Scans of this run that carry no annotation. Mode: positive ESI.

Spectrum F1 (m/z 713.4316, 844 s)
large: 713.439
small: 205.086,228.135,277.079,299.243,317.940,333.842,349.280,360.125,364.242,365.147,366.130,387.269,401.298,448.294,449.217,519.132,544.338,599.133,627.754,692.512

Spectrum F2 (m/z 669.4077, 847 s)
large: 669.416
small: 176.024,288.290,289.176,308.865,313.017,357.204,364.250,368.258,376.107,534.727,549.314,563.786,566.345,580.712,597.966,608.702,617.786,621.264,622.277,665.478,666.937

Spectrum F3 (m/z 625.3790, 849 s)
large: 210.957,211.087,226.084,235.970,284.011,295.062,295.103,307.233,320.231,330.193,349.099,351.140,433.227,448.792,464.221,511.750,535.068,560.307,578.307,581.278,599.895,615.952

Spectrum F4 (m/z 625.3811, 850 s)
large: 128.953,187.140,200.052,206.039,259.103,271.053,312.875,317.161,321.132,330.199,334.236,340.179,352.140,359.189,391.303,430.893,544.339,545.346,578.285,586.891,594.510,605.264

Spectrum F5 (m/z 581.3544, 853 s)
large: 107.083,128.052,141.959,149.019,227.126,228.186,270.271,276.113,276.169,293.105,317.742,321.211,331.200,337.168,361.899,507.593,519.800,532.459,543.827,544.331,557.813,562.387

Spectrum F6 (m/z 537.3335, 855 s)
large: 537.333
medium: 103.924,169.085,226.954,241.091,270.274,299.264,347.653,535.821
small: 80.975,105.064,157.087,158.878,164.104,188.070,231.097,263.901,290.117,291.183,301.212,330.208,421.217

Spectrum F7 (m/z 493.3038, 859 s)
large: 127.032,129.988,130.035,144.075,158.961,184.076,227.129,232.097,259.131,262.104,274.960,281.237,297.277,298.236,360.231,364.007,381.215,421.153,465.211,466.156,485.261,491.423

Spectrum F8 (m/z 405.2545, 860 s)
large: 90.975,94.905,133.982,185.082,192.225,194.098,246.827,313.302,335.132,337.133,349.899,351.281,361.229

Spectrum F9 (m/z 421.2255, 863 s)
large: 421.229
medium: 321.145
small: 134.105,141.094,146.983,188.100,213.104,221.058,235.964,241.107,245.007,296.133,301.234,332.742,337.150,353.138,394.226,405.991,419.154,419.183

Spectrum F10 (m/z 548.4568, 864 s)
large: 548.461
medium: 116.056,219.173,270.277,271.284,332.231,545.347
small: 139.165,160.996,173.079,219.132,220.176,221.111,288.293,293.835,305.220,332.310,387.983,449.142,486.247,510.782,526.953

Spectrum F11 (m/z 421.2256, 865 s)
large: 421.230
medium: 419.180
small: 141.087,146.981,165.082,193.201,247.071,264.860,284.712,290.057,313.224,316.721,321.142,322.153,353.160,353.287,376.307,387.251,389.777,419.011,419.261

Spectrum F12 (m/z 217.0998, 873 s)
large: 91.049,129.958,135.119,143.069,153.040,176.971,203.142,203.911,215.117

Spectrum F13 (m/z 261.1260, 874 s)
large: 259.163
medium: 68.921,74.061,161.094,200.915,206.097

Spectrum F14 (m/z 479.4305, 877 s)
large: 479.435
medium: 173.077,225.143,321.327,461.431,462.430
small: 90.975,103.056,125.103,130.097,141.109,221.140,226.114,298.915,299.141,324.867,421.345,459.417,460.467,461.754,461.967,463.423

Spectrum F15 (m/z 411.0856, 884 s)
large: 109.078,170.001,211.073,255.232,270.108,303.300,310.101,311.216,315.158,350.301,357.683,366.381,373.010,373.968,385.061,386.269,387.819,408.333

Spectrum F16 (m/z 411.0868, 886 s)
large: 411.093
small: 133.950,139.148,163.048,163.982,220.909,224.063,243.194,266.901,270.101,278.173,338.899,339.145,345.179,370.442,371.168,374.414,397.934,402.118,403.244,409.113,409.238

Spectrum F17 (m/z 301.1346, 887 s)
large: 153.065,190.936,193.101,226.003,240.168,240.233,245.080,252.875,257.248,266.992,268.999,269.212,281.046,283.024,285.020,299.048,299.257

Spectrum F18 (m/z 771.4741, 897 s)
large: 132.996,185.890,200.957,218.920,226.954,233.172,251.133,301.144,373.940,433.007,471.219,498.891,539.071,540.250,640.999,685.356,696.258,711.815,724.849,750.047,762.664,768.522

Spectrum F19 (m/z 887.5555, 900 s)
large: 226.950,233.178,243.937,334.287,365.171,369.263,388.282,480.298,549.305,560.242,579.854,722.350,752.743,807.799,812.178,819.700,826.673,837.300,842.682,853.824,875.313,883.536

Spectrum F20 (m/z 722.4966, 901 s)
large: 87.872,184.068,195.020,209.131,217.864,239.182,246.199,301.127,309.187,313.052,315.158,329.187,342.098,366.869,387.278,447.891,525.826,700.578,705.479,710.974,713.933,722.503

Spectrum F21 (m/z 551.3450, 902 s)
large: 142.061,174.083,199.094,202.985,293.187,298.325,299.265,301.027,311.272,328.861,333.182,342.282,351.164,406.223,419.186,420.185,437.134,479.286,512.993,528.980,531.294,549.267

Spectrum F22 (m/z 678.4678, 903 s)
large: 158.966,177.114,226.955,227.949,243.110,273.210,281.207,283.896,285.199,291.240,493.892,535.313,557.282,618.216,636.246,636.773,648.256,649.432,662.453,673.925,675.414,678.469

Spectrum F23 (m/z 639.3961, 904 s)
large: 639.405
small: 163.147,186.091,214.114,236.135,281.948,301.133,379.336,379.925,419.179,436.772,460.804,504.928,521.315,529.959,531.266,534.206,549.462,551.999,553.295,625.731,636.459

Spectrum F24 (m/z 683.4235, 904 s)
large: 683.433
small: 58.936,226.946,243.113,244.120,262.971,274.135,301.275,353.201,426.286,432.212,460.872,519.192,569.475,597.340,611.189,633.733,636.401,639.246,680.342,680.468,681.884

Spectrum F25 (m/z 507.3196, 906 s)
large: 507.327
medium: 451.977,504.305
small: 171.056,172.065,208.918,215.079,282.724,290.936,303.074,311.272,335.124,406.243,463.234,484.192,487.341,505.228,505.277,505.323

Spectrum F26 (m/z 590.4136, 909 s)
large: 590.420
medium: 127.036,128.957,146.984,227.129,243.120,257.133,265.022,275.135,298.304,299.313,308.067,313.280,342.208,447.258,448.244,546.402,554.331,573.398,574.439,575.414,587.334

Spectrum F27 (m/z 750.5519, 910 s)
large: 750.561
medium: 200.957
small: 184.065,222.109,223.086,260.113,260.939,294.942,315.663,333.221,346.235,364.148,395.264,430.939,440.286,502.829,545.863,565.398,602.912,611.013,746.530,748.005

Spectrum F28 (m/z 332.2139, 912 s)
large: 332.218
small: 120.066,133.108,135.010,188.999,242.057,284.165,285.882,287.092,292.871,329.165

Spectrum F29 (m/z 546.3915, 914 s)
large: 102.937,131.068,142.061,150.066,158.972,249.210,268.093,271.155,291.221,304.289,333.160,377.239,396.245,410.068,423.327,425.224,465.249,529.310,529.374,530.380,543.754,546.395

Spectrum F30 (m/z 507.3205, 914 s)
large: 421.220
medium: 141.054,142.061,152.163,155.068,156.076,172.074,172.094,190.238,201.070,243.119,259.105,262.114,277.730,286.320,287.146,289.180,354.022,366.305,381.181,384.077,487.672

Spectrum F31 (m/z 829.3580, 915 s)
large: 334.142,346.134,467.723,469.325,480.128,582.344,585.360,673.385,719.347,720.361,721.336,737.361,738.362,746.324,747.349,748.337,765.351,766.349,783.357,785.358,787.370,797.261

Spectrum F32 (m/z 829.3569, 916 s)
large: 694.354,719.344,737.354,747.351,748.334,765.357,766.362,827.376
medium: 165.131,265.972,563.479,627.355,673.353,691.361,697.379,720.349,722.352,736.370,738.348,768.376,783.374,784.369

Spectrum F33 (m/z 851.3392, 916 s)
large: 128.048,183.059,280.000,327.254,328.155,347.185,359.239,369.262,399.126,437.143,443.122,447.146,465.135,483.168,537.137,805.331,807.987,833.349,847.570,848.554,848.594,849.362

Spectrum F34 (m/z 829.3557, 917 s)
large: 673.348,719.345,720.349,737.361,747.330,748.338,765.362,783.362,784.368,827.383
medium: 104.111,129.992,453.158,627.352,692.347,723.357,738.351,757.377,761.456,767.351,770.125,775.354

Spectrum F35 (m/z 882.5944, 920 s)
large: 109.026,127.044,145.053,260.948,369.254,370.239,387.268,549.301,604.765
medium: 143.864,207.207,300.271,336.927,388.280,408.046,478.693,670.101,693.844,704.597,766.830,871.835,880.545

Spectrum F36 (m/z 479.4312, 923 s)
large: 479.436
medium: 392.848,421.355,422.349,453.286,461.259,461.424,462.260,462.434,462.772,477.312
small: 125.113,147.132,229.066,315.158,321.327,324.121,344.148,359.201,369.267,453.159,474.908

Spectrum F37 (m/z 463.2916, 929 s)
large: 79.980,109.098,170.998,172.067,189.089,218.266,222.762,226.949,234.986,258.904,262.113,299.264,300.874,347.223,379.200,381.141,384.939,395.230,398.855,443.101,444.203,461.409

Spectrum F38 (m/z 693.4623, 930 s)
large: 158.967,301.130,339.155,392.284,491.185,513.322,561.288,599.511,605.039,689.448,690.132,691.436

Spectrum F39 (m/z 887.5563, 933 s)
large: 177.167,197.085,226.941,339.031,369.261,370.254,371.270,387.267,388.265,505.206,557.122,570.868,617.522,645.352,702.765,725.516,809.813,820.822,872.306,880.270,885.352,885.511

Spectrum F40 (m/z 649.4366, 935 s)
large: 46.954,242.859,243.905,252.873,268.950,299.250,357.230,412.186,430.918,438.841,498.117,509.154,564.394,571.947,598.204,615.339

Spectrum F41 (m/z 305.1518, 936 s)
large: 305.154
medium: 149.023
small: 116.131,150.031,208.987,269.904,275.237,290.006,303.182

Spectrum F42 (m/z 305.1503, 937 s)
large: 305.154
small: 149.028,158.904,235.093,260.893,266.134,276.173,294.785

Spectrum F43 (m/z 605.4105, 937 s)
large: 605.418
small: 173.077,227.057,252.880,277.096,328.212,336.317,372.364,401.938,406.725,431.129,447.393,509.325,536.288,557.348,602.379,603.444

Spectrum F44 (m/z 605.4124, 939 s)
large: 605.421
small: 237.231,255.941,262.097,320.854,333.200,370.975,474.552,496.116,517.941,603.337,603.444,603.728

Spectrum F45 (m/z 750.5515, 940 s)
large: 750.562
small: 109.101,187.069,264.125,301.231,331.886,332.986,367.106,390.285,415.361,421.244,434.895,466.239,544.158,546.338,585.938,596.712,617.515,668.167,670.314,746.561,747.544

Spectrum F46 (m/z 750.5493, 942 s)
large: 184.074,187.071,597.074
medium: 147.113,185.072,200.193,201.050,366.157,383.769,484.201,496.866,543.155,545.161,546.347,563.139,599.048,639.540,692.431,705.238,714.013,718.236,732.555

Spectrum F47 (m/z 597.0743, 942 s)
large: 597.080
small: 97.991,141.814,147.120,166.996,175.022,201.017,333.182,340.289,340.991,379.046,399.270,410.032,425.770,479.369,549.156,576.179,579.451,581.499,593.317,595.196,595.399

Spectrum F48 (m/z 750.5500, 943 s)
large: 597.088,598.094
medium: 144.058,150.134,174.028,184.070,186.069,187.064,218.105,226.949,419.239,543.925,576.479,580.985,595.229,595.991,597.946,598.082,599.094,676.019,730.616,747.598

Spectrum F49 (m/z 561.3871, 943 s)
large: 182.855,209.981,246.236,283.257,418.856,422.363,428.715,435.110,470.067,495.385,500.715,504.369,515.652,543.368,559.422
medium: 554.213

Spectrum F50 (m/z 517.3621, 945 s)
large: 517.369
small: 173.074,281.057,314.755,421.227,425.322,438.388,461.112,473.465,475.711,513.404,515.313

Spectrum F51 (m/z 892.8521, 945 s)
large: 888.576,889.572
medium: 890.571
small: 298.989,337.157,369.259,385.149,401.958,456.312,470.300,557.198,625.247,658.151,694.186,797.317,798.332,813.034,840.325,841.353,849.339,889.004,890.679

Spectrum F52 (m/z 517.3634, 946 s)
large: 517.371
small: 99.074,226.944,231.119,306.184,415.503,434.255,453.290,500.337,501.268,506.755,514.387,515.358

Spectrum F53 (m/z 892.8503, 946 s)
large: 888.571,889.576,890.580
medium: 892.861
small: 127.041,208.214,285.892,343.262,367.142,369.274,412.170,558.020,627.291,644.487,671.803,711.285,763.313,797.822,827.805,880.030,887.576,890.936

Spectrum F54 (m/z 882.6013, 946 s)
large: 387.272
medium: 145.050,151.154,155.074,184.898,187.165,225.214,226.226,229.252,241.103,243.222,370.267,388.276,431.190,562.123,645.346,652.881,685.512,700.293,725.516,828.504,882.607

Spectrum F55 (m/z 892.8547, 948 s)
large: 888.571,889.574
medium: 890.572,892.856
small: 127.043,160.928,226.962,289.041,291.004,300.250,321.129,385.154,511.191,521.271,582.372,631.031,775.980,785.496,816.335,887.549,888.708,890.858

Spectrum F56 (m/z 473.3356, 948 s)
large: 229.816,233.199,300.191,331.752,424.054,453.777,455.373,459.302,470.671,471.347

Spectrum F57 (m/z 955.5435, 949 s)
large: 887.567,888.572
medium: 425.149,617.510,645.354,887.466,889.574,890.584,910.534
small: 149.951,158.962,226.951,293.934,364.277,443.114,610.801,630.186,677.982,783.556,869.298,887.876,909.505

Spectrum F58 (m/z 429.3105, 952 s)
large: 429.316
medium: 226.951,360.247
small: 137.123,171.059,203.238,217.037,269.143,285.243,309.278,322.811,362.244,398.685,409.339,411.306,418.922,426.473,427.224,427.286

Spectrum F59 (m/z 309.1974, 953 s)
large: 309.201
medium: 212.213
small: 116.022,138.963,173.149,186.152,216.981,284.300,297.144,307.152,307.189

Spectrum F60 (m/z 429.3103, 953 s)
large: 429.314
small: 93.031,155.927,158.962,175.128,226.953,288.791,300.147,326.966,360.249,361.252,371.385,384.947,391.189,409.351,427.289,427.373

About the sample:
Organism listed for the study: Microbial and fungal isolates from lichen
Acquired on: maXis
Run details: material: agar culture extract
Dataset: Lichen isolates
MassIVE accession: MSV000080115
